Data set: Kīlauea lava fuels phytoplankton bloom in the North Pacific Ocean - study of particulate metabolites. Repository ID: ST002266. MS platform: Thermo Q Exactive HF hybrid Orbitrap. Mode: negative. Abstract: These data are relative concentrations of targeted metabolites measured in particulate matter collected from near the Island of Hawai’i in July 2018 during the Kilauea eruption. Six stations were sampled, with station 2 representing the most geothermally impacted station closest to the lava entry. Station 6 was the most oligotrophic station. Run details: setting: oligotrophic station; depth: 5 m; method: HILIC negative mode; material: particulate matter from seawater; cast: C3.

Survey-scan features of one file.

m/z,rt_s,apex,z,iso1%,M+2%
72.0079,5,3.3e5,-,-,-
165.0186,5,2.1e5,-,-,-
69.0082,5,2.0e5,-,-,-
113.0234,5,9.4e4,-,-,-
127.0389,5,7.9e4,-,-,-
96.9105,5,7.5e4,-,-,-
84.0443,5,6.7e4,-,-,-
164.0827,5,5.8e4,-,-,-
141.0185,5,4.8e4,-,-,-
82.0287,6,3.7e5,-,-,-
96.0080,6,3.4e5,-,-,-
99.0189,6,3.2e5,-,-,-
111.0189,6,2.7e5,-,-,-
74.0235,6,1.8e5,-,-,-
114.0186,6,1.2e5,-,-,-
113.0345,6,1.1e5,-,-,-
112.0029,6,1.0e5,-,-,-
94.0287,6,9.8e4,-,-,-
98.9548,7,2.4e5,-,-,-
88.0028,7,1.6e5,-,-,-
196.8849,8,3.0e5,-,-,-
117.0184,8,2.5e5,-,-,-
198.0226,8,2.0e5,-,-,-
115.0026,8,2.0e5,-,-,-
121.0285,8,1.8e5,-,-,-
101.0233,8,1.7e5,-,-,-
98.9657,8,1.3e5,-,-,-
224.0385,8,1.2e5,-,-,-
89.0232,8,1.2e5,-,-,-
122.0237,8,8.1e4,-,-,-
112.9846,8,8.0e4,-,-,-
394.7568,9,3.0e5,-,-,-
283.6378,9,1.3e5,-,-,-
157.0114,9,1.0e5,-,-,-
170.0276,9,7.3e4,-,-,-
328.0168,10,2.1e5,-,-,-
61.0270,10,1.9e5,-,-,-
212.8719,10,1.3e5,-,-,-
211.2823,10,1.3e5,-,-,-
60.9665,10,1.0e5,-,-,-
